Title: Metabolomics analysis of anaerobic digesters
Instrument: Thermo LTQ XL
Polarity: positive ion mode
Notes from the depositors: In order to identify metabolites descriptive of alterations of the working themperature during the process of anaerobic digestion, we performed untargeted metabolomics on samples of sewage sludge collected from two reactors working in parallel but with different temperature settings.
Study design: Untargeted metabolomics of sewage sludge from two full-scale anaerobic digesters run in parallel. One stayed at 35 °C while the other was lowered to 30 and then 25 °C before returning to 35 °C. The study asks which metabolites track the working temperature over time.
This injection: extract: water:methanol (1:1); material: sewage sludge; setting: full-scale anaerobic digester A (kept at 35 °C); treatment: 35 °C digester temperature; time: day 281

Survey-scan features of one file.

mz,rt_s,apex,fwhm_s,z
81.044,1337,1.4e4,8,-
455.347,1337,1.1e4,18,-
194.117,1337,8.1e3,28,-
164.099,1339,1.8e4,12,-
120.966,1339,8.3e3,4,-
325.072,1340,1.2e4,12,-
163.968,1341,9.2e3,28,-
60.044,1342,4.1e5,5,-
219.017,1342,1.4e4,30,-
167.110,1342,1.1e4,12,-
124.095,1342,9.2e3,8,-
193.143,1343,8.5e3,10,-
64.015,1344,2.0e5,16,-
164.095,1344,1.1e4,21,-
83.060,1344,9.5e3,23,-
286.108,1344,2.1e4,33,-
286.120,1346,2.8e4,11,-
325.073,1347,1.6e4,12,-
503.376,1347,9.8e3,24,-
77.071,1350,9.6e3,26,-
123.091,1351,4.0e5,10,-
64.015,1351,2.1e5,7,-
463.302,1351,1.4e4,19,-
140.001,1352,8.9e4,27,-
326.067,1352,1.5e4,5,-
60.044,1353,4.1e5,6,-
268.103,1353,1.1e4,23,-
104.107,1354,1.1e4,40,-
180.978,1355,8.5e3,6,-
60.044,1357,4.1e5,9,-
164.106,1357,8.0e4,5,-
165.109,1358,3.0e5,17,-
146.094,1358,1.4e4,6,-
64.015,1359,2.0e5,8,-
281.189,1359,9.8e3,23,-
449.216,1360,1.0e4,96,-
166.116,1360,9.3e3,23,-
146.095,1362,9.5e3,4,-
165.109,1363,2.9e5,7,1
123.091,1363,3.4e5,5,-
507.327,1363,8.5e3,15,-
199.188,1364,8.3e3,10,-
151.096,1364,8.1e3,31,-
64.015,1366,1.9e5,24,-
146.099,1366,1.1e4,42,-
81.987,1368,2.1e4,21,-
120.966,1368,1.7e4,15,-
124.095,1368,1.2e4,14,-
274.237,1368,8.9e3,22,-
60.044,1369,3.9e5,8,-
286.122,1371,9.5e3,14,-
101.070,1372,1.1e5,150,-
56.049,1372,8.0e3,24,-
112.895,1372,2.6e4,34,-
287.116,1373,8.1e4,19,1
164.114,1374,4.9e4,5,-
326.066,1374,1.0e4,46,-
164.091,1375,9.2e3,14,-
268.102,1375,8.1e3,11,-
406.202,1376,1.1e4,32,-
95.060,1376,9.3e3,14,-
118.086,1378,1.1e5,54,-
120.966,1379,1.5e4,28,-
286.107,1379,1.4e4,21,-
286.105,1380,1.2e4,8,-
302.305,1381,1.3e4,10,-
263.178,1381,9.9e3,112,-
146.094,1382,1.7e4,12,-
165.109,1383,2.7e5,13,-
287.116,1383,8.7e4,25,-
114.091,1384,1.9e4,48,-
268.103,1385,1.2e4,35,-
60.044,1386,3.9e5,5,-
268.097,1386,1.8e4,5,-
523.301,1386,1.8e4,12,-
123.091,1387,2.9e5,9,-
164.117,1387,2.2e4,11,-
120.966,1387,1.6e4,15,-
164.094,1387,8.4e3,23,-
118.086,1388,9.4e4,4,-
164.140,1390,1.1e4,25,-
382.028,1391,8.1e3,7,-
60.044,1392,3.9e5,10,1
64.015,1392,1.9e5,17,-
83.060,1392,1.4e4,8,-
164.106,1393,5.1e4,9,-
281.189,1394,1.1e4,11,-
123.091,1395,3.4e5,14,-
59.059,1395,1.6e4,7,-
372.347,1395,8.2e3,23,-
79.989,1399,4.2e5,6,-
60.044,1399,3.9e5,8,1
165.109,1399,2.7e5,23,-
164.096,1399,8.7e3,10,-
326.067,1400,9.2e3,43,-
325.072,1401,1.5e4,22,-
104.107,1401,8.9e3,14,-
114.091,1402,1.6e4,25,-
59.062,1402,9.3e3,9,-
164.113,1402,4.9e4,6,-
